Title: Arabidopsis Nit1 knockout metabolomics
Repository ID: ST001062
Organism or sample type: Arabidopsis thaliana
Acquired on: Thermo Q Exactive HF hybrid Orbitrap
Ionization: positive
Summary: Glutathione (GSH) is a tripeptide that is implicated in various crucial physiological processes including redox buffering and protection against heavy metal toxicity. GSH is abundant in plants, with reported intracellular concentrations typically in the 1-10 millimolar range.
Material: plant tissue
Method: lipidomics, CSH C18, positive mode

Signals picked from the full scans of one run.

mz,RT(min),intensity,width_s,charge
436.3427,4.88,8.4e5,9,-
183.1406,4.88,7.9e5,5,-
601.5196,4.88,7.6e5,4,1
350.2548,4.88,7.4e5,10,-
800.6560,4.88,6.7e5,6,-
923.5174,4.88,6.5e5,2,-
209.0812,4.88,6.3e5,3,-
183.3862,4.88,5.6e5,5,-
191.0706,4.88,5.5e5,3,-
214.0778,4.89,1.4e6,20,-
214.0803,4.89,1.2e6,10,-
880.5926,4.90,5.5e6,4,1
885.5489,4.90,1.0e6,5,1
214.0744,4.90,5.8e5,8,-
863.5658,4.90,2.9e6,4,1
786.5732,4.90,2.7e6,3,1
131.1626,4.90,1.5e6,23,-
765.6185,4.90,8.8e5,6,1
214.1021,4.91,1.1e6,11,-
160.0759,4.91,7.5e5,3,-
771.5158,4.92,4.8e6,3,1
794.5920,4.92,2.8e6,2,1
404.7785,4.92,2.5e6,3,2
728.5248,4.92,1.7e6,4,-
951.5854,4.92,1.4e6,2,-
972.6647,4.92,9.3e5,3,1
813.5503,4.92,7.3e5,2,1
808.5942,4.93,4.1e6,2,1
808.5495,4.93,2.5e6,3,1
903.5641,4.93,1.5e6,2,1
572.5259,4.93,1.1e6,2,1
775.5338,4.93,9.9e5,2,-
159.0112,4.93,7.5e5,3,-
309.2428,4.93,6.4e5,2,-
629.5150,4.93,5.4e5,2,-
466.5353,4.94,1.5e6,2,1
740.5217,4.94,6.7e5,2,-
461.3632,4.94,5.6e5,3,-
729.5272,4.94,7.8e5,3,-
769.5650,4.95,2.0e6,3,-
563.5036,4.96,2.6e6,2,-
752.5461,4.96,2.3e6,4,-
758.9661,4.96,2.2e6,3,-
184.0736,4.96,5.4e6,3,-
758.1929,4.96,3.6e6,3,2
190.1459,4.96,2.6e6,3,-
125.0000,4.96,1.8e6,2,-
769.9345,4.96,1.6e6,2,-
747.4522,4.96,9.6e5,3,-
311.2586,4.97,2.6e6,3,-
759.9563,4.97,8.3e5,4,-
304.2126,4.98,2.0e6,3,-
575.5048,4.98,5.7e6,5,1
233.6577,4.98,1.6e6,4,-
233.6644,4.98,9.8e5,4,-
233.9089,4.98,5.9e5,4,-
217.0891,5.00,1.2e6,4,-
593.5153,5.01,2.8e6,3,1
692.5145,5.01,1.4e6,2,-
339.2900,5.01,3.1e6,3,1
309.2427,5.01,2.1e6,2,-
900.6335,5.01,1.3e6,2,1
404.7786,5.02,1.4e6,4,2
753.5528,5.02,1.2e6,4,-
608.5255,5.02,9.5e5,2,-
800.6557,5.02,8.3e5,3,1
747.6077,5.02,7.3e5,2,-
937.5696,5.02,6.8e5,2,-
757.5582,5.02,6.4e5,8,-
783.5745,5.02,6.1e5,7,-
765.6182,5.02,5.9e5,4,-
923.5185,5.03,1.9e6,3,1
719.5907,5.03,1.8e6,4,-
712.4918,5.03,1.1e6,6,-
573.4882,5.03,4.8e6,7,1
196.3995,5.03,3.0e6,3,-
192.6413,5.03,2.1e6,4,-
536.1663,5.03,1.5e6,3,-
537.1663,5.03,1.0e6,2,1
689.4956,5.03,7.5e5,3,-
940.5165,5.03,6.9e5,2,-
192.8973,5.03,6.3e5,4,-
335.2585,5.04,5.1e6,4,1
196.3937,5.04,4.7e6,4,-
192.6468,5.04,1.3e6,4,-
192.8923,5.04,9.9e5,4,-
754.5387,5.05,1.7e6,4,1
720.5560,5.05,1.3e6,2,-
383.3677,5.05,9.0e5,4,-
784.1806,5.05,8.0e5,3,-
791.5075,5.05,7.6e5,3,1
261.2217,5.05,6.3e5,4,-
691.5115,5.05,4.1e6,7,-
599.5042,5.06,3.1e6,5,1
909.5396,5.06,2.7e6,4,1
199.1449,5.06,1.4e6,5,-
825.7481,5.06,8.6e5,2,-
199.1508,5.06,8.3e5,4,-
840.6130,5.06,7.9e5,4,1
199.3958,5.06,7.1e5,4,-
247.1670,5.07,5.7e5,4,-
200.0741,5.07,5.6e5,5,-
603.5356,5.07,2.0e6,3,1
760.2021,5.07,1.9e6,5,1
444.4209,5.07,8.0e5,2,-
779.5674,5.07,7.2e5,5,-
778.5425,5.07,6.4e5,4,-
925.5332,5.08,3.6e6,3,1
324.2174,5.08,2.5e6,6,1
792.5762,5.08,1.6e6,3,1
615.2462,5.08,9.9e5,3,1
219.0477,5.08,8.1e5,6,-
903.5649,5.09,1.9e6,3,1
905.5075,5.09,1.1e6,3,1
301.1415,5.09,8.8e5,3,-
824.6269,5.10,2.8e6,3,1
965.6185,5.10,1.5e6,4,1
817.5233,5.10,1.3e6,3,1
688.4923,5.10,1.2e6,8,-
823.6046,5.10,9.8e5,4,-
300.1451,5.10,9.4e5,8,-
395.3680,5.10,7.1e5,2,-
436.3426,5.10,5.9e5,4,-
744.5550,5.10,4.3e6,3,1
366.2645,5.10,9.6e5,7,-
187.0619,5.10,7.0e5,4,-
738.5052,5.11,3.2e6,5,1
586.4388,5.11,1.1e6,3,1
872.6392,5.11,1.0e6,3,1
214.0779,5.12,1.3e6,28,-
924.2708,5.12,8.9e5,3,1
159.0305,5.12,7.3e5,5,-
693.6618,5.13,7.2e5,2,-
803.6298,5.13,7.1e5,4,1
740.5168,5.13,6.2e5,4,-
730.5391,5.14,5.6e6,3,1
179.1325,5.14,5.0e6,4,2
179.3782,5.14,3.3e6,4,-
179.3833,5.14,2.0e6,4,-
179.6289,5.14,7.9e5,3,-
827.6005,5.14,5.6e5,6,-
554.5152,5.15,2.3e6,4,1
717.4519,5.15,1.8e6,4,-
700.2351,5.15,7.0e5,3,-
304.2121,5.15,9.6e5,3,-
922.6432,5.15,9.0e5,5,-
923.5182,5.16,5.3e6,4,1
196.3937,5.16,4.5e6,4,-
196.3995,5.16,2.9e6,4,-
413.8019,5.16,9.7e5,5,2
196.1488,5.17,5.6e6,4,2
184.0736,5.18,1.1e6,3,-
806.5678,5.18,4.5e6,3,1
812.1375,5.18,1.0e6,3,-
341.3056,5.19,1.2e6,4,1
335.2584,5.19,1.2e6,3,-
160.0759,5.19,9.8e5,3,-
895.5228,5.19,7.2e5,3,1
758.4214,5.19,6.2e5,5,-
926.5215,5.19,6.1e5,3,-
800.6551,5.19,5.8e5,2,-
619.5304,5.19,5.7e6,3,1
764.5227,5.19,1.8e6,2,1
756.5548,5.19,1.7e6,3,1
601.5193,5.19,1.6e6,3,1
214.1001,5.19,1.1e6,10,-
894.6212,5.19,1.0e6,2,-
185.6314,5.19,9.8e5,3,-
712.4922,5.19,8.3e5,5,1
854.6291,5.19,7.2e5,2,-
185.6365,5.19,6.5e5,3,-
240.1613,5.19,6.0e5,2,-
904.5683,5.19,5.6e5,2,-
827.5642,5.20,2.0e6,2,1
392.7783,5.20,1.3e6,4,2
432.3893,5.20,1.0e6,5,-
643.5310,5.20,9.9e5,3,1
868.6436,5.20,8.1e5,2,1
816.6504,5.20,8.0e5,3,1
478.3897,5.20,7.0e5,5,-
165.0914,5.20,6.2e5,2,-
788.5449,5.20,5.7e5,4,1
214.1056,5.20,5.5e5,13,-
366.2644,5.21,1.5e6,3,-
801.5493,5.21,8.0e5,2,-
580.4945,5.21,5.3e5,2,-
986.6791,5.22,1.5e6,3,1
991.6359,5.22,8.0e5,3,1
892.6512,5.22,7.0e5,3,1
778.5966,5.22,6.3e5,3,1
551.4259,5.23,5.5e5,3,-
749.5342,5.24,3.6e6,5,1
836.6373,5.24,1.7e6,3,1
475.3789,5.24,6.4e5,5,1
906.5163,5.25,5.6e6,3,-
226.8766,5.25,2.9e6,6,2
227.1272,5.25,2.1e6,6,2
226.8838,5.25,1.8e6,6,2
995.6330,5.25,1.7e6,4,-
994.6290,5.25,1.6e6,5,-
227.1344,5.25,1.3e6,6,-
794.5927,5.25,7.4e5,2,1
850.6553,5.25,6.2e5,2,-
1008.6452,5.25,5.9e5,5,1
214.0803,5.27,8.4e5,4,-
996.6276,5.27,5.9e5,5,-
826.5962,5.28,1.7e6,4,1
579.5265,5.28,1.4e6,6,-
922.5055,5.28,8.7e5,3,1
953.6171,5.29,5.0e6,2,1
771.5162,5.29,4.8e6,2,1
948.6624,5.29,3.7e6,3,1
484.4520,5.29,1.2e6,3,1
156.1133,5.29,9.4e5,25,-
921.5044,5.29,9.2e5,3,-
193.1430,5.29,6.6e5,3,-
792.5632,5.29,6.3e5,10,1
812.6178,5.30,5.4e6,3,1
690.5083,5.30,4.4e6,5,1
953.5300,5.30,4.3e6,3,1
704.5236,5.30,4.1e6,3,1
714.5078,5.30,1.9e6,6,1
695.4647,5.30,1.7e6,2,1
575.5044,5.30,1.6e6,3,1
814.5597,5.30,1.5e6,4,-
688.4921,5.30,1.2e6,7,-
673.4818,5.30,1.2e6,2,1
765.6182,5.30,1.2e6,6,-
794.5679,5.30,1.0e6,3,1
671.4667,5.30,7.0e5,2,-
699.4971,5.30,6.7e5,2,1
585.4512,5.30,5.8e5,4,-
721.4796,5.30,5.6e5,3,-
580.4942,5.30,1.7e6,3,1
697.4812,5.30,8.3e5,2,1
573.4881,5.30,5.8e5,3,-
188.0550,5.30,5.6e5,9,-
160.0759,5.30,5.5e5,3,-
786.5561,5.32,1.6e6,4,1
889.5125,5.32,4.8e6,2,1
905.5806,5.32,3.7e6,3,1
887.5683,5.32,3.7e6,3,1
680.5991,5.32,3.5e6,4,1
324.2174,5.32,3.4e6,9,1
751.5337,5.32,3.3e6,3,1
758.5702,5.32,3.1e6,4,-
756.5544,5.32,3.0e6,4,1
785.5935,5.32,3.0e6,6,-
606.5099,5.32,2.7e6,4,1
746.5758,5.32,2.2e6,4,1
185.6314,5.32,2.1e6,3,-
236.1679,5.32,1.8e6,16,-
601.5193,5.32,1.6e6,3,1
888.6325,5.32,1.4e6,3,1
664.6045,5.32,1.4e6,3,1
185.6368,5.32,1.3e6,3,-
712.4934,5.32,1.0e6,5,1
800.6555,5.32,1.0e6,9,1
745.5935,5.32,9.9e5,9,-
185.8821,5.32,9.5e5,2,-
769.4893,5.32,7.7e5,3,1
820.5834,5.32,7.6e5,3,1
209.0811,5.32,7.3e5,3,-
766.6220,5.32,7.0e5,5,-
852.6117,5.32,6.8e5,2,-
185.8875,5.32,6.4e5,3,-
413.2668,5.32,6.3e5,5,-
583.4162,5.32,5.8e5,5,1
930.6889,5.32,5.3e5,1,1
789.5502,5.33,5.1e6,3,1
350.2547,5.33,6.7e5,15,-
611.4648,5.33,6.3e5,4,1
786.6013,5.34,4.8e6,3,1
812.5809,5.34,1.8e6,4,1
786.5053,5.34,6.7e5,3,1
692.5216,5.34,6.3e5,10,1
605.5505,5.34,5.5e5,3,-
436.3426,5.35,8.2e5,9,-
445.3683,5.36,2.6e6,4,1
301.1412,5.36,2.0e6,8,1
406.7942,5.36,1.7e6,4,2
187.0619,5.37,8.0e5,12,-
551.5043,5.37,1.5e6,3,1
484.4520,5.37,1.3e6,3,1
441.4097,5.39,6.1e5,3,1
611.5561,5.39,5.0e6,7,1
815.5654,5.39,1.6e6,6,1
423.3991,5.39,1.3e6,3,1
567.4206,5.39,1.1e6,3,1
740.5485,5.39,7.8e5,3,1
478.3900,5.39,7.7e5,8,1
692.6372,5.39,7.5e5,4,-
512.4835,5.39,7.1e5,3,1
923.5182,5.39,6.8e5,2,1
522.5980,5.40,3.4e6,3,1
660.5585,5.40,3.0e6,2,1
810.6092,5.40,2.4e6,3,1
131.1626,5.40,1.4e6,23,-
669.5593,5.40,8.9e5,3,1
659.5369,5.40,7.9e5,3,-
472.4367,5.40,5.6e5,3,-
629.5666,5.41,3.4e6,3,1
615.4993,5.41,2.2e6,3,1
538.5203,5.41,1.5e6,2,1
790.6323,5.41,8.7e5,3,-
597.4887,5.41,6.2e5,2,-
806.5324,5.41,5.5e5,2,1
693.6386,5.41,5.4e5,4,-
214.1019,5.42,1.3e6,18,-
214.0743,5.42,5.9e5,21,-
163.1331,5.42,1.9e6,96,-
214.0803,5.42,1.2e6,7,-
772.0776,5.42,8.2e5,3,-
788.6259,5.43,4.9e6,3,1
773.5321,5.43,1.3e6,6,1
626.5732,5.43,1.0e6,4,1
931.5599,5.43,7.2e5,3,1
760.2193,5.43,6.8e5,2,-
190.1486,5.44,5.1e6,3,-
190.3937,5.44,3.5e6,3,-
190.3993,5.44,2.3e6,3,-
184.0736,5.44,1.4e6,3,-
489.3946,5.44,1.3e6,3,-
760.9697,5.44,8.2e5,2,-
190.6498,5.44,5.6e5,3,-
814.6426,5.45,1.9e6,7,1
593.5147,5.46,5.7e6,3,1
800.6254,5.46,4.1e6,4,1
577.5200,5.46,2.8e6,3,1
193.1449,5.46,1.7e6,3,-
193.1506,5.46,1.1e6,3,-
793.5238,5.46,8.6e5,4,1
193.3958,5.46,8.4e5,3,-
610.5412,5.46,8.4e5,3,-
193.4013,5.46,5.8e5,2,-
756.5542,5.47,2.2e6,4,1
755.5680,5.47,1.2e6,2,-
263.2373,5.47,9.5e5,3,-
508.5455,5.47,6.1e5,3,-
1194.8196,5.49,5.6e6,3,1
512.4834,5.49,2.1e6,4,1
808.5842,5.50,2.5e6,3,1
680.5989,5.50,7.3e5,3,1
436.3425,5.50,7.2e5,6,1
301.1412,5.51,1.5e6,6,-
478.3899,5.51,5.6e5,5,-
814.6023,5.51,5.5e5,3,1
556.5308,5.51,3.6e6,3,1
854.5913,5.51,6.6e5,5,-
214.1056,5.52,6.7e5,6,-
929.5049,5.53,2.5e6,4,1
552.4331,5.53,1.7e6,6,-
619.5303,5.53,1.4e6,3,1
601.5195,5.53,1.2e6,3,1
826.6408,5.53,1.2e6,3,1
834.2209,5.53,1.1e6,3,-
835.2223,5.53,9.8e5,3,1
692.5229,5.53,9.2e5,5,1
226.8766,5.53,7.4e5,3,2
887.5631,5.53,6.3e5,5,1
227.1273,5.53,5.7e5,3,-
629.2256,5.53,5.6e5,3,1
906.5158,5.53,1.0e6,3,-
214.0803,5.54,1.2e6,8,-
141.0006,5.55,3.9e6,11,-
200.0740,5.55,7.2e5,25,-
553.4378,5.56,9.6e5,6,1
905.5802,5.56,5.1e6,4,1
809.0850,5.59,1.5e6,4,-
184.0736,5.59,8.2e5,4,-
824.5558,5.59,7.9e5,3,1
304.2097,5.59,7.3e5,5,-
787.0028,5.59,6.4e5,3,1
799.0958,5.59,5.8e5,3,-
196.6527,5.59,5.7e6,3,2
196.8975,5.59,4.1e6,3,-
196.9034,5.59,2.7e6,3,-
797.5921,5.59,2.0e6,3,2
792.6898,5.59,9.9e5,3,-
341.3057,5.59,8.9e5,4,-
840.6562,5.59,8.7e5,7,-
780.5832,5.59,8.7e5,3,-
786.1872,5.59,6.9e5,2,1
1190.8916,5.59,6.4e5,2,2
603.5355,5.59,5.9e5,4,1
876.5720,5.59,5.6e5,5,-
902.6491,5.63,3.0e6,3,1
834.2212,5.63,2.2e6,5,-
835.2223,5.63,2.0e6,4,1
740.5203,5.63,1.3e6,4,1
834.6001,5.63,1.2e6,5,1
838.5586,5.63,6.8e5,8,-
868.6451,5.63,5.3e5,5,1
999.2916,5.64,8.0e5,3,1
200.0740,5.65,7.2e5,32,-
998.2894,5.65,7.2e5,3,-
610.1851,5.65,1.2e6,3,1
800.6565,5.67,5.3e6,4,1
611.5563,5.67,2.7e6,4,1
414.3737,5.67,2.3e6,3,1
